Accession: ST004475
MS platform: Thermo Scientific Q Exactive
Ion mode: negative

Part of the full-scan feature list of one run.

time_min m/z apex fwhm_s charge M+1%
13.07 144.992 5.7e4 2 - -
13.07 97.041 5.5e4 4 - -
13.07 95.050 5.4e4 2 - -
13.07 139.051 5.3e4 2 - -
13.07 92.025 5.2e4 2 - -
13.07 74.024 5.2e4 2 - -
13.07 99.020 5.2e4 4 - -
13.07 118.030 5.0e4 4 - -
13.07 137.072 4.9e4 2 - -
13.07 173.118 4.8e4 2 - -
13.07 137.061 4.8e4 2 - -
13.07 154.051 4.7e4 2 - -
13.07 140.072 4.7e4 2 - -
13.07 168.067 4.3e4 2 - -
13.07 127.051 4.2e4 2 - -
13.07 165.067 4.2e4 2 - -
13.07 319.140 4.1e4 2 - -
13.07 271.228 4.0e4 3 - -
13.07 170.082 4.0e4 2 - -
13.07 115.015 3.8e4 2 - -
13.07 129.031 3.8e4 4 - -
13.07 156.067 3.8e4 2 - -
13.07 224.166 3.7e4 3 - -
13.07 138.056 3.6e4 2 - -
13.07 321.155 3.6e4 4 - -
13.07 113.036 3.4e4 2 - -
13.07 145.041 3.3e4 3 - -
13.07 153.056 3.2e4 7 - -
13.07 139.040 3.1e4 4 - -
13.07 225.113 3.1e4 2 - -
13.07 143.046 2.9e4 3 - -
13.07 88.040 2.9e4 4 - -
13.07 217.108 2.9e4 21 - -
13.07 156.060 2.8e4 4 - -
13.07 315.145 2.8e4 5 - -
13.07 164.072 2.8e4 4 - -
13.07 154.087 2.7e4 3 - -
13.07 120.046 2.6e4 4 - -
13.07 140.036 2.5e4 17 - -
13.07 197.093 2.5e4 3 - -
13.07 148.062 2.5e4 6 - -
13.07 213.113 2.5e4 6 - -
13.07 96.009 2.4e4 9 - -
13.07 301.129 2.4e4 4 - -
13.07 139.015 2.3e4 9 - -
13.07 151.076 2.3e4 8 - -
13.07 168.103 2.2e4 12 - -
13.07 347.171 2.2e4 18 - -
13.07 187.134 2.2e4 21 - -
13.07 165.997 2.2e4 13 - -
13.07 139.023 2.2e4 71 - -
13.07 227.129 2.1e4 28 - -
13.07 187.107 2.1e4 8 - -
13.07 215.129 2.1e4 11 - -
13.07 153.092 2.0e4 7 - -
13.07 361.187 1.8e4 24 - -
13.07 186.077 1.8e4 22 - -
13.07 194.989 1.7e4 45 - -
13.07 191.108 1.7e4 174 - -
13.07 227.165 1.7e4 6 - -
13.07 299.150 1.5e4 11 - -
13.07 359.171 1.5e4 5 - -
13.07 287.150 1.4e4 25 - -
13.08 120.988 7.9e4 14 - -
13.08 102.056 6.2e4 4 - -
13.09 174.934 2.6e4 15 - -
13.12 96.939 2.7e4 32 - -
13.14 156.999 7.4e4 28 - -
13.14 105.955 3.5e4 9 - -
13.15 155.063 2.7e4 13 - -
13.17 97.000 2.6e4 22 - -
13.20 105.955 4.0e4 7 - -
13.26 220.936 1.5e4 134 - -
13.29 200.174 1.8e4 46 - -
13.30 215.129 1.5e4 136 - -
13.31 121.039 4.6e4 8 - -
13.31 154.940 2.8e4 32 - -
13.32 156.998 7.8e4 16 - -
13.39 120.989 6.4e4 3 - -
13.39 118.994 6.1e4 3 - -
13.39 83.001 3.9e4 3 - -
13.39 154.941 2.2e4 3 - -
13.39 217.108 2.2e4 8 - -
13.39 96.940 2.0e4 4 - -
13.43 121.073 7.5e4 24 - -
13.43 181.035 1.5e4 47 - -
13.44 121.073 4.7e4 13 - -
13.45 119.076 1.2e5 3 - -
13.45 118.993 1.2e5 3 - -
13.45 116.035 1.0e5 3 - -
13.45 121.039 9.1e4 3 - -
13.45 130.051 7.4e4 3 - -
13.45 83.049 5.8e4 8 - -
13.45 158.082 5.4e4 3 - -
13.45 92.034 4.8e4 3 - -
13.45 123.036 4.7e4 14 - -
13.45 89.051 2.4e4 7 - -
13.45 141.030 2.3e4 14 - -
13.45 172.098 2.3e4 10 - -
13.45 102.020 1.8e4 17 - -
13.45 255.197 1.7e4 36 - -
13.45 186.113 1.6e4 5 - -
13.48 105.955 4.0e4 5 - -
13.49 118.994 4.5e4 7 - -
13.49 120.988 4.3e4 6 - -
13.49 83.001 3.2e4 4 - -
13.50 156.998 7.6e4 5 - -
13.51 119.077 5.7e4 17 - -
13.51 155.063 2.7e4 24 - -
13.51 97.000 2.6e4 43 - -
13.54 136.863 1.8e4 16 - -
13.56 156.998 8.1e4 14 - -
13.56 91.030 1.6e4 3 - -
13.57 140.964 1.2e5 5 - -
13.57 105.955 3.8e4 5 - -
13.57 154.941 1.7e4 6 - -
13.57 96.940 1.6e4 6 - -
13.60 121.039 3.9e4 3 - -
13.63 105.955 2.9e4 5 - -
13.64 152.043 1.5e4 103 - -
13.67 74.033 1.5e4 36 - -
13.71 217.108 2.2e4 18 - -
13.71 141.035 1.4e4 26 - -
13.74 136.863 1.5e4 8 - -
13.75 105.955 3.6e4 4 - -
13.76 118.994 5.1e4 8 - -
13.76 83.049 3.5e4 6 - -
13.77 116.035 1.2e5 2 - -
13.77 124.040 1.1e5 2 - -
13.77 206.942 1.0e5 2 - -
13.77 87.020 9.8e4 2 - -
13.77 130.051 9.0e4 2 - -
13.77 119.077 8.3e4 9 - -
13.77 121.073 7.2e4 4 - -
13.77 150.056 7.2e4 2 - -
13.77 86.025 5.8e4 2 - -
13.77 241.108 5.6e4 2 - -
13.77 144.067 5.3e4 2 - -
13.77 121.039 5.3e4 13 - -
13.77 158.082 4.7e4 3 - -
13.77 307.140 4.5e4 2 - -
13.77 110.036 4.4e4 3 - -
13.77 137.072 4.3e4 2 - -
13.77 97.041 3.9e4 3 - -
13.77 257.139 3.9e4 3 - -
13.77 124.052 3.9e4 4 - -
13.77 321.156 3.8e4 3 - -
13.77 303.145 3.6e4 3 - -
13.77 230.103 3.4e4 2 - -
13.77 172.098 3.2e4 4 - -
13.77 165.997 3.0e4 2 - -
13.77 140.036 3.0e4 4 - -
13.77 165.067 2.5e4 8 - -
13.77 347.171 2.3e4 4 - -
13.77 158.090 2.3e4 4 - -
13.77 91.030 2.3e4 6 - -
13.77 154.087 2.3e4 8 - -
13.77 186.113 2.2e4 3 - -
13.77 102.020 2.1e4 9 - -
13.77 115.015 2.1e4 14 - -
13.77 74.024 2.1e4 5 - -
13.77 88.040 2.0e4 14 - -
13.77 187.134 1.9e4 29 - -
13.77 227.129 1.9e4 30 - -
13.77 156.060 1.9e4 106 - -
13.77 153.092 1.8e4 126 - -
13.77 200.101 1.7e4 17 - -
13.77 115.080 1.6e4 42 - -
13.77 112.004 1.6e4 10 - -
13.77 361.187 1.6e4 23 - -
13.77 213.113 1.5e4 58 - -
13.77 116.973 1.4e4 25 - -
13.78 120.988 5.0e4 7 - -
13.78 83.001 3.4e4 6 - -
13.83 115.921 1.6e4 30 - -
13.85 155.064 2.6e4 11 - -
13.86 245.895 2.1e4 143 - -
13.88 136.863 1.4e4 4 - -
13.90 118.993 5.2e4 6 - -
13.90 120.988 5.1e4 6 - -
13.91 156.998 8.2e4 10 - -
13.91 260.892 1.4e4 22 - -
13.94 121.039 4.8e4 6 - -
13.96 136.863 1.7e4 13 - -
13.97 140.964 1.4e5 3 - -
13.97 105.955 4.2e4 9 - -
13.98 83.001 3.8e4 5 - -
13.98 96.939 2.3e4 6 - -
14.00 83.049 3.6e4 8 - -
14.01 156.998 8.2e4 16 - -
14.01 243.899 5.5e4 143 - -
14.01 119.077 5.1e4 7 - -
14.02 121.039 4.0e4 3 - -
14.02 294.179 1.4e4 48 - -
14.04 118.993 5.9e4 6 - -
14.05 154.940 2.6e4 18 - -
14.07 83.001 4.3e4 7 - -
14.08 184.098 9.9e4 6 - -
14.08 120.988 6.2e4 8 - -
14.08 307.140 3.4e4 4 - -
14.08 217.108 2.3e4 21 - -
14.08 74.024 1.6e4 4 - -
14.08 195.103 1.4e4 4 - -
14.08 225.113 1.4e4 8 - -
14.08 158.090 1.4e4 8 - -
14.11 141.070 1.3e5 4 - -
14.13 120.988 5.0e4 4 - -
14.13 118.994 5.0e4 4 - -
14.14 140.964 1.4e5 3 - -
14.14 105.955 3.9e4 7 - -
14.14 154.941 2.1e4 5 - -
14.14 96.939 1.9e4 5 - -
14.14 136.863 1.4e4 4 - -
14.15 121.073 5.4e4 12 - -
14.16 97.000 2.4e4 16 - -
14.18 91.030 1.6e4 41 - -
14.19 83.001 4.7e4 8 - -
14.19 124.040 4.2e4 3 - -
14.19 217.108 2.0e4 5 - -
14.19 74.024 1.7e4 27 - -
14.19 158.090 1.5e4 19 - -
14.19 92.012 1.5e4 8 - -
14.20 136.863 2.0e4 11 - -
14.21 156.998 8.0e4 3 - -
14.21 312.172 1.8e4 164 - -
14.21 223.028 1.6e4 38 - -
14.23 119.077 5.1e4 12 - -
14.24 118.993 7.2e4 5 - -
14.24 121.039 4.9e4 18 - -
14.24 163.024 1.6e4 71 - -
14.25 206.950 1.7e4 93 - -
14.25 88.998 1.5e4 28 - -
14.27 158.082 1.2e5 3 - -
14.27 144.067 9.7e4 3 - -
14.27 130.051 8.2e4 3 - -
14.27 172.098 6.9e4 3 - -
14.27 118.994 5.5e4 9 - -
14.27 271.228 5.3e4 3 - -
14.27 173.118 5.0e4 3 - -
14.27 187.134 2.9e4 4 - -
14.27 255.197 2.6e4 8 - -
14.27 154.087 2.4e4 4 - -
14.27 162.020 2.4e4 7 - -
14.27 299.259 2.2e4 9 - -
14.27 201.150 2.0e4 5 - -
14.27 165.997 2.0e4 24 - -
14.27 155.108 2.0e4 145 - -
14.27 253.145 2.0e4 11 - -
14.27 227.129 1.9e4 19 - -
14.27 213.113 1.9e4 8 - -
14.27 294.179 1.7e4 13 - -
14.27 168.103 1.6e4 12 - -
14.29 217.108 2.3e4 5 - -
14.30 141.070 6.1e4 4 - -
14.31 294.904 1.6e4 123 - -
14.32 120.988 4.9e4 9 - -
14.32 105.955 4.2e4 11 - -
14.32 83.049 3.5e4 5 - -
14.32 83.001 2.6e4 6 - -
14.32 217.108 2.0e4 3 - -
14.32 154.941 1.8e4 6 - -
14.32 96.939 1.7e4 4 - -
14.33 156.998 8.0e4 9 - -
14.35 121.073 5.1e4 12 - -
14.35 83.049 3.9e4 18 - -
14.38 217.108 2.0e4 10 - -
14.40 121.039 3.9e4 4 - -
14.41 136.863 1.6e4 5 - -
14.42 156.998 7.8e4 5 - -
14.46 119.077 6.1e4 12 - -
14.46 112.999 3.4e4 2 - -
14.46 136.863 1.8e4 34 - -
14.46 76.012 1.6e4 4 - -
14.46 102.028 1.4e4 8 - -
14.46 115.080 1.4e4 28 - -
14.47 140.963 1.3e5 2 - -
14.47 112.004 1.6e4 13 - -
14.48 121.039 4.4e4 9 - -
14.48 430.390 1.5e4 131 - -
14.50 105.955 3.7e4 10 - -
14.51 120.988 4.3e4 4 - -
14.53 119.077 5.5e4 14 - -
14.55 119.076 4.2e4 4 - -
14.56 156.998 7.5e4 6 - -
14.57 118.993 5.3e4 3 - -
14.57 83.001 3.8e4 9 - -
14.59 105.955 3.1e4 4 - -
14.59 339.200 1.5e4 75 - -
14.60 155.063 2.7e4 8 - -
14.60 97.000 2.4e4 8 - -
14.60 205.160 1.9e4 127 - -
14.61 121.073 5.1e4 7 - -
14.61 123.036 2.6e4 38 - -
14.63 95.010 1.5e4 82 - -
14.64 187.905 1.4e4 40 - -
14.67 120.988 4.2e4 6 - -
14.67 83.001 3.3e4 4 - -
14.68 105.955 4.1e4 8 - -
14.69 121.039 3.6e4 8 - -
14.69 217.108 2.4e4 15 - -
14.69 115.921 1.5e4 37 - -
14.73 155.064 2.3e4 11 - -
14.74 97.001 2.1e4 7 - -
14.75 154.087 1.7e4 9 - -
14.75 74.024 1.5e4 10 - -
14.75 163.024 1.5e4 6 - -
14.81 158.127 2.0e4 134 - -
14.81 94.951 1.5e4 159 - -
14.83 118.993 6.1e4 20 - -
14.85 105.955 3.6e4 6 - -
14.86 119.077 4.0e4 4 - -
14.86 83.049 2.8e4 4 - -
14.87 91.030 1.8e4 33 - -
14.88 154.940 2.8e4 26 - -
14.88 96.939 2.5e4 26 - -
14.93 106.024 1.6e4 14 - -
14.96 310.935 1.5e4 117 - -
14.97 105.955 3.9e4 4 - -
14.97 276.932 1.4e4 65 - -
15.00 118.993 6.2e4 3 - -
15.01 141.071 1.1e5 4 - -
15.04 217.108 2.1e4 6 - -
15.06 121.039 3.6e4 4 - -
15.07 118.994 4.9e4 7 - -
15.08 105.955 3.9e4 8 - -
15.08 74.033 1.4e4 100 - -
15.11 141.070 1.1e5 4 - -
15.13 119.077 5.3e4 19 - -
15.13 106.024 1.6e4 64 - -
15.15 121.039 3.8e4 3 - -
15.17 121.073 4.6e4 19 - -
15.17 136.863 1.7e4 13 - -
15.18 156.998 8.3e4 46 - -
15.18 121.039 4.1e4 5 - -
15.18 83.049 4.1e4 17 - -
15.18 120.989 2.8e4 4 - -
15.18 155.064 2.7e4 23 - -
15.18 83.001 2.2e4 4 - -
15.18 96.940 1.4e4 4 - -
15.19 105.955 3.8e4 6 - -
15.21 154.940 2.9e4 26 - -
15.24 141.070 1.4e5 5 - -
15.24 118.993 4.7e4 15 - -
15.25 121.014 2.3e4 144 - -
15.28 105.955 4.0e4 3 - -
15.28 136.863 1.8e4 9 - -
15.28 144.111 1.7e4 20 - -
15.30 97.000 3.0e4 20 - -
15.30 224.803 2.0e4 125 - -
15.31 116.035 9.7e4 7 - -
15.31 121.039 3.9e4 5 - -
15.31 102.020 2.1e4 28 - -
15.31 143.046 1.9e4 7 - -
15.31 112.999 1.7e4 53 - -
15.31 120.046 1.6e4 3 - -
15.32 120.988 6.6e4 4 - -
15.32 213.015 5.0e4 535 - -
15.32 83.001 4.5e4 10 - -
15.32 102.028 1.5e4 22 - -
15.32 294.179 1.5e4 51 - -
15.34 138.067 1.8e4 4 - -
15.36 119.077 1.2e5 3 - -
15.36 118.994 9.5e4 17 - -
15.36 130.051 8.6e4 6 - -
15.36 158.082 8.4e4 2 - -
15.36 144.067 7.8e4 2 - -
15.36 172.098 5.5e4 3 - -
15.36 83.049 5.2e4 10 - -
15.36 186.113 3.0e4 7 - -
15.36 155.064 2.8e4 21 - -
15.36 213.113 2.3e4 20 - -
15.36 152.047 1.9e4 7 - -
15.36 168.103 1.9e4 9 - -
15.36 225.113 1.8e4 5 - -
15.36 116.973 1.7e4 73 - -
15.36 139.015 1.5e4 45 - -
15.39 156.998 6.7e4 4 - -
15.39 105.955 5.5e4 20 - -
15.39 224.916 2.9e4 83 - -
15.39 112.052 1.5e4 5 - -
15.40 136.863 1.7e4 6 - -
15.41 158.944 2.0e4 33 - -
15.41 186.085 1.5e4 19 - -
15.42 184.098 1.4e5 12 1 12
15.42 158.090 1.6e4 167 - -
15.42 316.979 1.4e4 19 - -
15.44 141.070 5.9e4 2 - -
15.44 143.023 1.5e4 161 - -
15.44 195.103 1.4e4 8 - -
15.45 83.001 4.2e4 15 - -
15.45 255.197 2.9e4 8 - -
15.45 181.014 2.4e4 22 - -
15.45 156.067 2.1e4 20 - -
15.45 219.007 2.1e4 28 - -
15.45 94.992 1.7e4 16 - -
15.45 201.150 1.6e4 6 - -
15.45 199.061 1.6e4 372 - -
15.46 364.961 2.6e4 24 - -
15.46 144.916 1.8e4 17 - -
15.46 300.205 1.7e4 10 - -
